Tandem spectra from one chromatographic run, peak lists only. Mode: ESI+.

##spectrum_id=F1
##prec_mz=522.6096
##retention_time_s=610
m/z;relative abundance
520.5800;100
270.3159;94
216.9194;74
190.8990;51
520.2117;48
518.6769;42
133.0826;41
354.1531;38
449.3440;38
518.4488;36
479.3178;35

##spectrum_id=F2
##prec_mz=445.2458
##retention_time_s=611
m/z;relative abundance
443.2970;100
443.3376;71
183.1788;24
354.2344;24
405.3765;20
443.1934;18
260.1570;16
399.2315;16
276.2244;16
371.1987;16
367.9711;14
209.0689;13
372.2411;13
428.9865;13
82.9391;12
443.1298;11
404.9831;9
316.7831;9
330.9384;9

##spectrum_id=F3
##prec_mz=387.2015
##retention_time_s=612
m/z;relative abundance
387.2015;100
385.2557;43
341.1939;33
286.2991;13
82.9501;13
287.1529;9
216.9168;7
304.9823;6
316.9571;6
289.2841;6
342.1928;5

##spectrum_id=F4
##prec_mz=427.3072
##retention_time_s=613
m/z;relative abundance
427.3013;100
90.9780;9
165.0874;7
95.0844;7
425.3741;6
229.2685;6
121.0977;6
176.0864;5
213.7867;5
229.0065;5
389.2627;5
425.2266;5
146.9111;4
425.1783;4
134.0872;4
424.4945;3
425.3297;3

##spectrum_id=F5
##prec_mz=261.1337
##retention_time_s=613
m/z;relative abundance
133.0888;100
175.0640;91
242.9729;76
259.2844;67
259.0489;64
201.0844;58
192.9736;51
84.0807;42
90.9752;42
245.1521;42
259.1778;42
244.9931;36

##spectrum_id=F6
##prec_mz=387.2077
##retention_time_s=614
m/z;relative abundance
385.2545;100
341.1891;29
221.1470;19
218.9271;18
80.9491;15
283.1501;15
325.1742;14
317.0707;13
339.3467;13
132.9911;12
216.9184;12
295.1830;11
342.2045;9
329.1408;8

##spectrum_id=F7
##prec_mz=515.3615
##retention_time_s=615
m/z;relative abundance
513.4831;100
231.1951;89
404.9695;65
489.8249;65
221.1367;63
495.3800;63
284.2691;59
494.9159;59
513.3655;59
490.4430;57
149.1301;54
123.0905;52
434.6929;50
119.0863;48
286.8341;48
345.0063;48
495.0832;48
512.4992;48
415.2047;46
505.4763;46
469.3095;43
410.0089;41

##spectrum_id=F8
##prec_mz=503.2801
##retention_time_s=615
m/z;relative abundance
503.2784;100
457.2751;15
501.3770;13
387.2026;9
284.1990;8
80.9486;8
399.2349;7
400.2277;7
501.3355;7
445.2156;6
501.4997;6
359.3668;5
298.9704;5
433.0074;5
308.3294;4
283.2541;4
305.2969;4
332.9988;4
336.9835;4

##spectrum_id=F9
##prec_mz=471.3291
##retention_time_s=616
m/z;relative abundance
471.3291;100
468.5429;26
469.3132;12
133.0902;8
142.1647;8
283.1686;7
387.0575;7
463.1950;7
345.2372;6
457.3461;6
469.3726;6
257.1887;6
426.3329;6
222.0783;6
409.2251;6
429.0003;5
337.0670;5
355.1544;4
397.2160;4
467.5383;4
329.1656;4
448.9851;4

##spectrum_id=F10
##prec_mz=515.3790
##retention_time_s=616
m/z;relative abundance
512.3864;100
347.0345;82
469.3209;78
513.3648;62
467.2172;58
512.5878;58
512.5573;55
427.1598;53
428.9366;53
467.3666;52
147.1173;50
512.5123;45
383.1285;40
490.8102;40
496.3907;37
458.9879;32
475.4934;27

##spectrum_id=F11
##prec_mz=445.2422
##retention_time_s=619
m/z;relative abundance
445.2450;100
443.3307;32
443.2995;28
399.2331;15
400.2352;11
161.0650;11
376.9732;10
442.2731;10
401.2403;9
419.0184;9
126.0937;8
102.0658;7
442.9113;7
206.8899;6
357.1939;6
443.2524;6
283.0088;6
403.0042;5

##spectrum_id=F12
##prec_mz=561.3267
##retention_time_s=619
m/z;relative abundance
561.3209;100
559.3796;94
559.5212;38
515.3256;6
282.2824;6
473.2874;5
165.1189;5
309.3246;5
102.0915;5
559.1222;4
203.1758;4
214.0825;4
226.9567;4
313.3043;4
517.2755;4
341.2025;3
399.8454;3
505.2624;3
554.5639;3
284.2866;3
558.5573;3
216.9188;3

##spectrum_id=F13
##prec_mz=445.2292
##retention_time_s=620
m/z;relative abundance
443.3047;100
399.2358;75
443.3431;62
400.8320;43
353.6726;31
400.2271;26
276.0247;24
401.1071;24
277.0591;22
341.1877;22
206.8941;21
271.1646;20
379.1792;19
82.9441;18
259.0933;17
191.1390;17
239.9044;17
385.2516;16
442.4123;15
426.2936;14
441.3186;14

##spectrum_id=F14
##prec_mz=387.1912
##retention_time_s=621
m/z;relative abundance
385.2579;100
385.2120;20
342.1942;15
81.9116;12
265.1028;10
250.0098;10
341.1878;10
88.0728;9
90.9770;9
80.9432;8
318.9770;7
177.1111;7
325.9509;6
327.9764;6
384.2907;6

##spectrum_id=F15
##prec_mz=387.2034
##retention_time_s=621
m/z;relative abundance
385.2885;100
385.2601;90
379.0108;76
342.7860;68
174.0538;58
200.8668;56
385.2151;54
302.9941;47
269.0737;44
215.1457;41
255.1166;39
339.3399;39
175.9905;37
149.0194;36
340.1467;36
322.3198;32
341.7036;27

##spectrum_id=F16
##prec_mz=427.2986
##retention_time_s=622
m/z;relative abundance
427.3048;100
425.2961;10
291.1415;8
193.0417;7
193.1391;7
201.0499;7
362.1930;7
368.0352;7
267.0755;6
307.1459;6
425.2084;6
359.2016;5
81.0704;5
330.1597;5
405.0108;5
424.3348;5
311.1857;4
139.9828;4

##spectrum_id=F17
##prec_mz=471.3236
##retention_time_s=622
m/z;relative abundance
468.5444;100
187.0387;74
469.2039;54
469.5427;53
219.0970;50
87.0541;43
469.3590;43
469.2375;41
106.0604;40
255.0892;34
355.0974;33
461.4960;33
226.8979;30
230.9833;30
423.9846;30
193.0806;24

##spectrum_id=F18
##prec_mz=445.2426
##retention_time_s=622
m/z;relative abundance
445.2429;100
399.2402;22
443.2957;21
80.9452;7
135.0011;7
310.9360;7
275.8763;7
390.2175;6
318.2292;5
341.2007;5
229.0383;4
353.2337;3

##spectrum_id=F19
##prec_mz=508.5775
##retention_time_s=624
m/z;relative abundance
508.5787;100
506.5310;13
505.3371;7
311.1701;6
506.4600;6
317.1092;6
115.9633;5
505.2831;5
113.1295;5
433.0080;5
443.1558;5
328.9702;4
119.9532;4
203.0626;3
507.0207;3
465.3741;3
447.2807;3
215.1743;2
177.1107;2
506.3445;2
506.2762;2
438.2326;2

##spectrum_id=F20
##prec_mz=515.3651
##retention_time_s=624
m/z;relative abundance
513.3591;100
469.3087;95
411.2842;67
89.0610;63
201.8560;58
512.3431;56
122.1047;53
190.0515;49
423.2613;49
512.2726;46
413.8004;42
513.4110;42
191.1082;40
501.5086;40
512.4489;37
512.9915;37
438.3787;35
497.3232;35
346.0684;33
512.2271;32
369.3485;28

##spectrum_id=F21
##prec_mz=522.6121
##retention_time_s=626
m/z;relative abundance
520.5753;100
327.2899;30
148.9781;29
240.9853;25
254.0870;22
311.1256;22
495.3795;21
516.3162;20
264.2827;19
412.9499;19
126.0569;19
450.0494;19
520.7723;19

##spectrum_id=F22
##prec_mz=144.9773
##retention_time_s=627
m/z;relative abundance
121.9659;100
131.9606;23
119.9755;2
122.9681;2
123.9614;2

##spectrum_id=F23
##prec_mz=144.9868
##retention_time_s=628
m/z;relative abundance
121.9656;100
131.9582;15
122.9682;4
121.9287;4
117.9638;2

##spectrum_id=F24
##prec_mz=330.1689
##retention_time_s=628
m/z;relative abundance
330.1663;100
79.0559;88
283.1490;86
221.1212;69
204.9786;65
328.3532;63
262.8277;61
271.1284;61
207.1158;55
236.8913;55
254.1035;53
314.0657;43
154.0184;39
247.1145;35

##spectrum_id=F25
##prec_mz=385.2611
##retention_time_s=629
m/z;relative abundance
385.2556;100
383.2783;83
135.0802;10
383.2413;10
238.1257;9
352.1942;8
216.9234;8

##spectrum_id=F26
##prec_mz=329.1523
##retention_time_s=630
m/z;relative abundance
90.9778;100
229.8209;49
137.0944;45
158.9583;45
283.1484;41
285.1021;37
281.8994;33

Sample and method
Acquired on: maXis
Study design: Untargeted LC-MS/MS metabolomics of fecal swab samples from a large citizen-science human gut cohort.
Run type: blank
Title: AmericanGut3K dataset
